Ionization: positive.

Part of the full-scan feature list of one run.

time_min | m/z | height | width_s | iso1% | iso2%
6.30 | 664.724 | 3.1e3 | 2 | - | -
6.31 | 987.570 | 1.1e4 | 2 | 43 | -
6.31 | 604.301 | 5.4e3 | 3 | - | -
6.31 | 482.739 | 4.7e3 | 3 | 44 | -
6.31 | 752.945 | 3.1e3 | 2 | - | -
6.31 | 472.768 | 2.6e3 | 3 | - | -
6.31 | 390.337 | 2.4e3 | 3 | - | -
6.31 | 463.763 | 2.3e3 | 3 | - | -
6.31 | 971.595 | 2.1e3 | 2 | 63 | -
6.31 | 343.196 | 2.0e3 | 3 | - | -
6.31 | 177.957 | 7.9e3 | 4 | - | -
6.31 | 259.658 | 7.5e3 | 3 | 37 | -
6.31 | 665.258 | 5.0e3 | 4 | - | -
6.31 | 342.337 | 4.9e3 | 3 | - | -
6.31 | 664.246 | 4.7e3 | 3 | - | -
6.31 | 291.616 | 2.7e3 | 3 | - | -
6.31 | 304.609 | 2.6e3 | 4 | - | -
6.31 | 648.446 | 2.5e3 | 3 | - | -
6.31 | 298.145 | 2.4e3 | 3 | - | -
6.31 | 148.531 | 2.4e3 | 3 | - | -
6.31 | 159.946 | 2.1e3 | 3 | - | -
6.32 | 502.347 | 1.7e4 | 3 | 34 | -
6.32 | 184.072 | 1.6e4 | 3 | - | -
6.32 | 301.634 | 1.6e4 | 4 | 48 | -
6.32 | 280.170 | 1.5e4 | 3 | 47 | -
6.32 | 599.439 | 1.3e4 | 2 | - | -
6.32 | 765.980 | 1.3e4 | 2 | 97 | -
6.32 | 524.298 | 1.3e4 | 3 | 46 | -
6.32 | 289.177 | 1.2e4 | 4 | 41 | -
6.32 | 496.973 | 1.1e4 | 2 | - | -
6.32 | 356.527 | 1.1e4 | 3 | 52 | -
6.32 | 557.799 | 1.0e4 | 3 | 41 | -
6.32 | 602.273 | 9.7e3 | 4 | - | -
6.32 | 318.620 | 7.8e3 | 3 | 29 | -
6.32 | 498.091 | 7.2e3 | 2 | - | -
6.32 | 797.475 | 6.7e3 | 2 | 78 | -
6.32 | 534.791 | 6.3e3 | 3 | 29 | -
6.32 | 297.147 | 6.1e3 | 3 | 35 | -
6.32 | 374.188 | 5.8e3 | 3 | 36 | -
6.32 | 805.466 | 5.8e3 | 3 | 83 | -
6.32 | 267.943 | 5.7e3 | 2 | - | -
6.32 | 258.643 | 5.2e3 | 3 | - | -
6.32 | 522.799 | 5.1e3 | 3 | - | -
6.32 | 754.989 | 5.1e3 | 2 | 96 | -
6.32 | 557.289 | 4.9e3 | 3 | - | -
6.32 | 997.677 | 4.6e3 | 2 | 45 | -
6.32 | 788.982 | 4.1e3 | 2 | 91 | -
6.32 | 351.201 | 3.9e3 | 3 | 65 | -
6.32 | 524.800 | 3.7e3 | 3 | 50 | -
6.32 | 543.274 | 3.4e3 | 3 | 65 | -
6.32 | 564.769 | 3.1e3 | 3 | - | -
6.32 | 327.119 | 2.8e3 | 2 | 65 | -
6.32 | 515.545 | 2.7e3 | 2 | - | -
6.32 | 311.620 | 2.6e3 | 4 | 51 | -
6.32 | 290.176 | 2.5e3 | 3 | - | -
6.32 | 485.775 | 2.2e3 | 2 | - | -
6.32 | 285.639 | 2.0e3 | 4 | - | -
6.32 | 567.260 | 2.0e3 | 3 | - | -
6.32 | 332.072 | 2.0e3 | 3 | - | -
6.32 | 586.303 | 1.0e4 | 3 | 31 | -
6.32 | 603.409 | 8.7e3 | 4 | - | -
6.32 | 269.643 | 8.3e3 | 4 | 27 | -
6.32 | 318.614 | 7.6e3 | 3 | - | -
6.32 | 620.690 | 7.3e3 | 2 | - | -
6.32 | 595.256 | 7.1e3 | 3 | 26 | -
6.32 | 318.118 | 6.5e3 | 4 | 35 | -
6.32 | 641.366 | 6.2e3 | 4 | - | -
6.32 | 565.781 | 5.9e3 | 3 | - | -
6.32 | 277.665 | 5.6e3 | 4 | - | -
6.32 | 619.265 | 4.6e3 | 3 | 34 | -
6.32 | 522.794 | 4.5e3 | 3 | - | -
6.32 | 289.675 | 3.8e3 | 4 | - | -
6.32 | 326.112 | 3.6e3 | 4 | 41 | -
6.32 | 319.608 | 2.8e3 | 3 | 42 | -
6.32 | 796.971 | 2.4e3 | 2 | - | -
6.32 | 533.786 | 2.2e3 | 2 | - | -
6.33 | 475.216 | 4.5e3 | 4 | - | -
6.33 | 570.265 | 3.5e3 | 3 | - | -
6.33 | 296.621 | 3.1e3 | 4 | - | -
6.33 | 681.235 | 2.4e3 | 4 | - | -
6.33 | 321.182 | 2.4e3 | 5 | - | -
6.33 | 552.265 | 2.1e3 | 3 | - | -
6.33 | 618.246 | 5.8e3 | 3 | - | -
6.33 | 648.268 | 2.7e3 | 3 | - | -
6.34 | 578.278 | 2.0e3 | 3 | - | -
6.34 | 576.655 | 1.4e4 | 2 | - | -
6.34 | 559.382 | 1.4e4 | 3 | - | -
6.34 | 366.336 | 1.0e4 | 3 | 26 | -
6.34 | 528.317 | 7.0e3 | 3 | 43 | -
6.34 | 788.609 | 2.1e3 | 2 | - | -
6.35 | 299.170 | 3.3e3 | 5 | 36 | -
6.35 | 337.271 | 2.1e3 | 4 | - | -
6.35 | 606.307 | 4.7e3 | 3 | 29 | -
6.35 | 393.261 | 3.8e3 | 5 | 26 | -
6.35 | 322.631 | 2.8e3 | 3 | 44 | -
6.35 | 240.099 | 2.5e3 | 3 | - | -
6.36 | 532.618 | 1.5e4 | 3 | - | -
6.36 | 553.310 | 9.3e3 | 3 | 26 | -
6.36 | 560.410 | 5.5e3 | 3 | 34 | -
6.36 | 365.135 | 1.1e4 | 5 | 20 | -
6.36 | 272.936 | 5.4e3 | 2 | - | -
6.37 | 399.251 | 1.2e4 | 3 | - | -
6.37 | 516.384 | 7.5e3 | 3 | - | -
6.37 | 488.583 | 6.6e3 | 2 | - | -
6.37 | 546.362 | 4.0e3 | 3 | 33 | -
6.37 | 165.987 | 3.8e3 | 64 | - | -
6.37 | 167.549 | 2.5e3 | 11 | - | -
6.37 | 255.144 | 2.3e3 | 4 | - | -
6.37 | 517.397 | 2.1e3 | 3 | - | -
6.37 | 509.286 | 8.3e3 | 3 | 24 | 11
6.37 | 437.198 | 4.3e3 | 6 | - | -
6.37 | 359.204 | 2.6e3 | 2 | - | -
6.38 | 472.359 | 1.1e4 | 3 | 29 | -
6.38 | 465.259 | 7.1e3 | 3 | 25 | -
6.38 | 449.502 | 3.5e3 | 2 | - | -
6.38 | 255.140 | 2.2e3 | 3 | - | -
6.38 | 315.180 | 4.6e3 | 4 | - | -
6.38 | 227.127 | 2.8e3 | 5 | - | -
6.38 | 233.190 | 2.6e3 | 6 | - | -
6.38 | 121.064 | 2.4e3 | 4 | - | -
6.38 | 429.337 | 2.1e3 | 5 | - | -
6.38 | 573.300 | 2.0e3 | 4 | - | -
6.39 | 271.151 | 8.4e3 | 4 | 19 | -
6.39 | 184.002 | 7.8e3 | 6 | - | -
6.39 | 405.465 | 6.3e3 | 2 | - | -
6.39 | 272.933 | 6.2e3 | 10 | - | -
6.39 | 356.278 | 5.7e3 | 4 | 21 | -
6.39 | 282.903 | 4.0e3 | 8 | - | -
6.39 | 377.208 | 3.7e3 | 4 | 21 | -
6.39 | 256.954 | 2.7e3 | 20 | - | -
6.39 | 257.975 | 2.5e3 | 5 | - | -
6.39 | 344.873 | 2.3e3 | 7 | - | -
6.39 | 399.772 | 3.2e3 | 3 | - | -
6.39 | 273.914 | 2.7e3 | 3 | - | -
6.39 | 290.944 | 2.3e3 | 8 | - | -
6.39 | 168.023 | 2.0e3 | 8 | - | -
6.40 | 239.969 | 7.4e3 | 5 | - | -
6.40 | 435.309 | 5.7e3 | 4 | 54 | -
6.40 | 277.216 | 3.6e3 | 3 | - | -
6.40 | 229.139 | 3.1e3 | 7 | - | -
6.40 | 438.296 | 2.8e3 | 3 | - | -
6.40 | 603.530 | 2.1e3 | 2 | 52 | -
6.40 | 341.267 | 2.0e3 | 2 | - | -
6.40 | 391.244 | 3.9e3 | 4 | 31 | -
6.40 | 788.610 | 2.3e3 | 3 | - | -
6.41 | 422.325 | 9.5e3 | 3 | 23 | -
6.41 | 303.232 | 3.3e3 | 3 | - | -
6.41 | 270.316 | 2.0e3 | 2 | - | -
6.42 | 626.371 | 5.3e3 | 2 | 31 | -
6.42 | 408.293 | 4.5e3 | 3 | 26 | -
6.42 | 399.769 | 3.3e3 | 48 | - | -
6.42 | 327.251 | 2.9e3 | 4 | - | -
6.42 | 430.272 | 2.6e3 | 2 | - | -
6.43 | 217.101 | 4.0e3 | 2 | - | -
6.43 | 261.130 | 2.6e3 | 9 | - | -
6.43 | 316.229 | 1.1e4 | 3 | - | -
6.44 | 305.246 | 6.2e3 | 9 | 23 | -
6.44 | 301.607 | 6.1e3 | 3 | 29 | -
6.44 | 586.241 | 4.7e3 | 3 | - | -
6.44 | 412.341 | 4.5e3 | 3 | - | -
6.45 | 499.285 | 1.2e4 | 2 | 51 | -
6.45 | 480.705 | 1.0e4 | 2 | - | -
6.45 | 498.229 | 9.6e3 | 3 | - | -
6.45 | 459.245 | 8.4e3 | 3 | - | -
6.45 | 251.642 | 8.0e3 | 3 | 38 | -
6.45 | 536.227 | 7.2e3 | 3 | 30 | 40
6.45 | 308.294 | 6.1e3 | 3 | 21 | -
6.45 | 457.202 | 5.6e3 | 3 | 22 | -
6.45 | 278.604 | 5.0e3 | 4 | - | -
6.45 | 997.556 | 4.1e3 | 2 | 43 | -
6.45 | 581.252 | 3.8e3 | 3 | 27 | -
6.45 | 587.162 | 3.2e3 | 3 | 29 | -
6.45 | 287.610 | 2.7e3 | 3 | - | -
6.45 | 648.216 | 2.6e3 | 4 | 48 | -
6.45 | 548.281 | 2.4e3 | 3 | - | -
6.45 | 518.764 | 2.2e3 | 2 | - | -
6.45 | 268.636 | 4.3e3 | 3 | - | -
6.45 | 82.019 | 2.4e3 | 2 | - | -
6.45 | 252.643 | 2.0e3 | 3 | - | -
6.46 | 539.279 | 4.7e3 | 3 | 58 | -
6.46 | 258.130 | 3.3e3 | 8 | - | -
6.46 | 780.552 | 2.7e3 | 8 | 41 | -
6.46 | 783.570 | 2.5e3 | 4 | - | -
6.46 | 531.293 | 2.4e3 | 3 | 68 | -
6.46 | 512.315 | 3.5e3 | 3 | 63 | -
6.46 | 368.352 | 2.2e3 | 4 | - | -
6.46 | 726.556 | 2.1e3 | 6 | - | -
6.47 | 314.642 | 7.9e3 | 4 | 40 | -
6.47 | 470.384 | 7.5e3 | 3 | - | -
6.47 | 478.275 | 7.1e3 | 3 | 42 | -
6.47 | 331.621 | 4.8e3 | 3 | - | -
6.47 | 271.650 | 2.7e3 | 3 | - | -
6.47 | 955.545 | 2.2e3 | 2 | - | -
6.47 | 578.276 | 2.2e3 | 5 | - | -
6.47 | 508.753 | 2.0e3 | 3 | - | -
6.47 | 289.658 | 1.2e4 | 3 | - | -
6.47 | 528.363 | 1.0e4 | 3 | 20 | -
6.47 | 284.330 | 8.9e3 | 4 | 23 | -
6.47 | 590.331 | 8.0e3 | 3 | 37 | 18
6.47 | 612.319 | 5.9e3 | 4 | 32 | -
6.47 | 552.319 | 5.3e3 | 3 | 52 | -
6.47 | 524.007 | 4.8e3 | 2 | - | -
6.47 | 475.412 | 4.2e3 | 3 | 24 | -
6.47 | 645.282 | 3.5e3 | 3 | - | -
6.47 | 290.639 | 3.1e3 | 4 | 44 | -
6.47 | 621.279 | 3.0e3 | 3 | - | -
6.47 | 497.249 | 2.8e3 | 2 | 45 | -
6.47 | 393.261 | 2.7e3 | 4 | - | -
6.47 | 583.814 | 2.5e3 | 3 | 52 | -
6.47 | 240.099 | 2.4e3 | 3 | - | -
6.47 | 529.362 | 2.3e3 | 3 | - | -
6.47 | 373.869 | 2.3e3 | 3 | 57 | -
6.48 | 433.202 | 1.7e4 | 4 | 16 | -
6.48 | 623.298 | 1.5e4 | 4 | 24 | -
6.48 | 499.800 | 1.1e4 | 3 | 34 | -
6.48 | 331.127 | 4.9e3 | 3 | - | -
6.48 | 562.241 | 4.4e3 | 3 | - | -
6.48 | 519.418 | 4.2e3 | 4 | 41 | -
6.48 | 628.288 | 4.2e3 | 3 | - | -
6.48 | 474.229 | 4.1e3 | 3 | - | -
6.48 | 644.263 | 3.7e3 | 3 | - | -
6.48 | 282.652 | 3.7e3 | 3 | - | -
6.48 | 533.843 | 3.1e3 | 3 | - | -
6.48 | 420.285 | 3.0e3 | 3 | - | -
6.48 | 602.291 | 2.4e3 | 3 | - | -
6.48 | 690.261 | 2.3e3 | 4 | - | -
6.48 | 550.318 | 2.2e3 | 2 | - | -
6.48 | 613.333 | 2.2e3 | 4 | - | -
6.48 | 479.204 | 2.1e3 | 5 | - | -
6.48 | 309.629 | 2.1e3 | 4 | - | -
6.48 | 321.209 | 2.0e3 | 6 | - | -
6.48 | 260.658 | 1.1e4 | 3 | - | -
6.48 | 177.956 | 4.1e3 | 6 | - | -
6.48 | 417.236 | 3.3e3 | 4 | - | -
6.48 | 257.601 | 3.2e3 | 2 | - | -
6.48 | 491.309 | 3.1e3 | 2 | 75 | -
6.48 | 566.313 | 2.9e3 | 4 | - | -
6.48 | 510.288 | 2.8e3 | 3 | - | -
6.48 | 247.633 | 2.7e3 | 2 | - | -
6.48 | 518.774 | 2.7e3 | 2 | - | -
6.48 | 691.277 | 2.6e3 | 4 | - | -
6.48 | 271.158 | 2.4e3 | 3 | - | -
6.48 | 606.557 | 2.1e3 | 10 | - | -
6.49 | 266.284 | 7.8e3 | 3 | - | -
6.49 | 456.218 | 6.0e3 | 4 | - | -
6.49 | 506.286 | 5.3e3 | 3 | 44 | 42
6.49 | 562.245 | 3.8e3 | 7 | - | -
6.49 | 257.598 | 3.2e3 | 4 | - | -
6.49 | 783.562 | 2.0e3 | 2 | - | -
6.49 | 277.216 | 2.4e3 | 2 | - | -
6.50 | 448.340 | 1.4e4 | 3 | - | -
6.50 | 389.265 | 3.9e3 | 3 | - | -
6.50 | 372.346 | 3.6e3 | 3 | - | -
6.50 | 621.295 | 3.4e3 | 4 | - | -
6.50 | 530.323 | 5.6e3 | 3 | 28 | -
6.50 | 400.304 | 4.4e3 | 15 | - | -
6.50 | 476.374 | 4.1e3 | 4 | 39 | -
6.50 | 564.298 | 3.1e3 | 4 | - | -
6.50 | 603.539 | 2.1e3 | 4 | - | -
6.51 | 198.940 | 1.1e4 | 12 | - | -
6.51 | 231.909 | 7.7e3 | 17 | - | -
6.51 | 101.950 | 7.3e3 | 1 | - | -
6.51 | 151.035 | 5.9e3 | 13 | - | -
6.51 | 77.039 | 3.6e3 | 2 | - | -
6.51 | 216.951 | 3.5e3 | 25 | - | -
6.52 | 637.263 | 3.2e3 | 5 | - | -
6.52 | 468.308 | 3.5e3 | 5 | 21 | -
6.52 | 637.271 | 3.1e3 | 5 | - | -
6.53 | 572.369 | 1.5e4 | 3 | 27 | -
6.53 | 502.293 | 1.0e4 | 3 | 24 | -
6.53 | 305.662 | 3.3e3 | 3 | - | -
6.53 | 594.352 | 2.7e3 | 3 | - | -
6.53 | 259.631 | 9.5e3 | 3 | - | -
6.53 | 363.319 | 4.6e3 | 3 | 24 | -
6.53 | 365.137 | 2.5e3 | 29 | - | -
6.53 | 168.023 | 2.2e3 | 8 | - | -
6.54 | 300.991 | 6.4e3 | 4 | 20 | 13
6.54 | 184.002 | 6.9e3 | 32 | - | -
6.54 | 167.549 | 2.7e3 | 35 | - | -
6.55 | 239.966 | 6.7e3 | 3 | 23 | -
6.55 | 274.653 | 3.4e3 | 7 | - | -
6.55 | 367.284 | 3.0e3 | 4 | - | -
6.55 | 272.666 | 2.4e3 | 2 | - | -
6.55 | 257.979 | 2.2e3 | 3 | - | -
6.56 | 399.175 | 6.7e3 | 3 | - | -
6.56 | 508.304 | 4.8e3 | 3 | - | -
6.56 | 259.153 | 2.4e3 | 2 | - | -
6.56 | 301.140 | 5.9e3 | 4 | 19 | -
6.56 | 371.099 | 3.5e3 | 3 | 31 | 23
6.56 | 129.981 | 2.4e3 | 4 | - | -
6.57 | 272.936 | 4.9e3 | 2 | - | -
6.57 | 355.067 | 2.6e3 | 3 | 38 | -
6.58 | 414.356 | 4.6e3 | 4 | - | -
6.58 | 125.086 | 3.6e3 | 16 | - | -
6.59 | 272.933 | 5.4e3 | 14 | - | -
6.59 | 165.045 | 2.1e3 | 42 | - | -
6.60 | 282.903 | 3.9e3 | 10 | - | -
6.60 | 82.015 | 2.5e3 | 9 | - | -
6.60 | 257.975 | 2.3e3 | 7 | - | -
6.61 | 406.263 | 5.8e3 | 26 | - | -
6.61 | 427.305 | 4.3e3 | 11 | - | -
6.61 | 824.538 | 3.0e3 | 4 | 40 | -
6.61 | 565.255 | 2.2e3 | 5 | - | -
6.61 | 570.244 | 2.0e3 | 2 | - | -
6.62 | 342.334 | 3.5e3 | 3 | - | -
6.62 | 437.188 | 2.8e3 | 5 | - | -
6.62 | 395.276 | 2.4e3 | 3 | - | -
6.62 | 251.632 | 1.3e4 | 3 | 29 | -
6.62 | 502.261 | 1.2e4 | 4 | 24 | -
6.62 | 326.379 | 4.2e3 | 3 | 22 | -
6.62 | 482.236 | 3.7e3 | 4 | - | -
6.62 | 292.300 | 2.6e3 | 4 | - | -
6.62 | 443.248 | 2.3e3 | 5 | - | -
6.63 | 251.636 | 1.3e4 | 3 | 28 | -
6.63 | 459.218 | 1.1e4 | 4 | 20 | -
6.63 | 464.535 | 4.7e3 | 3 | - | -
6.63 | 229.142 | 2.9e3 | 3 | - | -
6.63 | 273.663 | 9.6e3 | 3 | 29 | -
6.63 | 530.358 | 5.5e3 | 3 | 20 | -
6.64 | 239.969 | 6.5e3 | 2 | - | -
6.64 | 780.512 | 5.4e3 | 4 | 42 | -
6.64 | 272.659 | 3.1e3 | 4 | 50 | -
6.64 | 592.331 | 2.2e3 | 2 | - | -
6.64 | 257.979 | 2.2e3 | 4 | - | -
6.64 | 270.609 | 2.0e3 | 3 | - | -
6.64 | 506.359 | 1.5e4 | 4 | 25 | -
6.64 | 293.662 | 6.2e3 | 3 | 36 | -
6.64 | 570.356 | 4.4e3 | 3 | 27 | -
6.64 | 272.656 | 3.6e3 | 3 | - | -
6.65 | 229.139 | 3.5e3 | 13 | - | -
6.65 | 261.127 | 3.2e3 | 3 | - | -
6.65 | 253.629 | 3.7e3 | 2 | - | -
6.66 | 490.286 | 5.3e3 | 3 | 23 | -
6.66 | 165.986 | 5.2e3 | 4 | - | -
6.66 | 440.411 | 3.8e3 | 3 | 30 | -
6.66 | 253.633 | 3.6e3 | 3 | - | -
6.66 | 414.357 | 1.5e4 | 3 | 23 | 5
6.66 | 810.568 | 2.1e3 | 2 | - | -
6.67 | 358.367 | 1.2e4 | 3 | 20 | -
6.67 | 399.769 | 4.4e3 | 18 | 20 | -
6.67 | 736.481 | 7.4e3 | 4 | 35 | 11
6.67 | 275.155 | 4.1e3 | 3 | - | -
6.67 | 341.265 | 3.9e3 | 5 | - | -
6.67 | 82.018 | 2.8e3 | 5 | - | -
6.68 | 274.656 | 1.5e4 | 3 | 30 | -
6.68 | 169.046 | 3.0e3 | 10 | - | -
6.68 | 283.661 | 2.8e3 | 3 | - | -
6.68 | 82.015 | 2.7e3 | 34 | - | -
6.68 | 316.632 | 2.4e3 | 3 | - | -
6.68 | 217.104 | 5.2e3 | 5 | - | -
6.68 | 297.239 | 4.2e3 | 5 | - | -
6.68 | 766.529 | 3.1e3 | 4 | 43 | -
6.69 | 506.324 | 7.2e3 | 2 | - | -
6.69 | 266.935 | 2.2e3 | 8 | - | -
6.69 | 391.244 | 2.1e3 | 4 | - | -
6.70 | 692.455 | 6.7e3 | 3 | 39 | -
6.70 | 309.277 | 3.5e3 | 3 | 22 | -
6.70 | 478.326 | 2.7e3 | 13 | - | -
6.70 | 398.761 | 2.1e3 | 19 | - | -
6.70 | 722.504 | 5.2e3 | 4 | 36 | -
6.70 | 366.320 | 2.5e3 | 4 | - | -
6.70 | 345.195 | 2.0e3 | 3 | 38 | -
6.71 | 239.966 | 6.4e3 | 2 | - | -
6.71 | 394.350 | 4.2e3 | 4 | - | -
6.71 | 723.503 | 2.0e3 | 4 | - | -
6.71 | 267.250 | 2.0e3 | 3 | - | -
6.72 | 350.325 | 1.3e4 | 3 | 19 | -
6.72 | 343.224 | 6.4e3 | 3 | 22 | -
6.72 | 151.096 | 6.1e3 | 3 | - | -
6.72 | 306.270 | 4.5e3 | 4 | - | -
6.72 | 389.221 | 2.7e3 | 3 | - | -
6.72 | 330.249 | 2.5e3 | 3 | - | -
6.72 | 311.279 | 2.3e3 | 2 | - | -
6.73 | 228.233 | 9.1e3 | 3 | - | -
6.73 | 217.101 | 5.3e3 | 2 | - | -
6.73 | 251.632 | 5.1e3 | 5 | - | -
6.73 | 440.370 | 2.7e3 | 2 | - | -
6.73 | 452.313 | 1.6e4 | 4 | 20 | -
6.73 | 678.476 | 5.9e3 | 4 | 34 | 9
6.73 | 129.979 | 2.3e3 | 24 | - | -
6.74 | 648.435 | 5.9e3 | 4 | 34 | -
6.74 | 282.903 | 3.6e3 | 5 | - | -
6.74 | 273.914 | 3.4e3 | 1 | - | -
6.74 | 236.073 | 2.1e3 | 11 | - | -
6.74 | 239.969 | 6.7e3 | 2 | - | -
6.74 | 165.988 | 5.6e3 | 25 | - | -
6.74 | 360.362 | 4.6e3 | 3 | 25 | -
6.74 | 603.540 | 2.6e3 | 2 | - | -
6.75 | 478.388 | 4.4e3 | 2 | 29 | -
6.75 | 506.358 | 3.7e3 | 4 | - | -
6.75 | 256.954 | 2.4e3 | 21 | - | -
6.75 | 634.452 | 7.7e3 | 4 | 38 | 9
6.77 | 590.425 | 8.8e3 | 4 | 31 | 7
6.77 | 604.405 | 5.3e3 | 4 | 34 | -
6.77 | 218.151 | 2.6e3 | 14 | - | -
6.77 | 385.346 | 7.4e3 | 11 | 30 | -
6.77 | 337.105 | 3.3e3 | 34 | - | -
6.77 | 595.381 | 2.3e3 | 4 | 31 | -
6.77 | 257.975 | 2.0e3 | 3 | - | -
6.78 | 609.343 | 2.2e3 | 8 | - | -
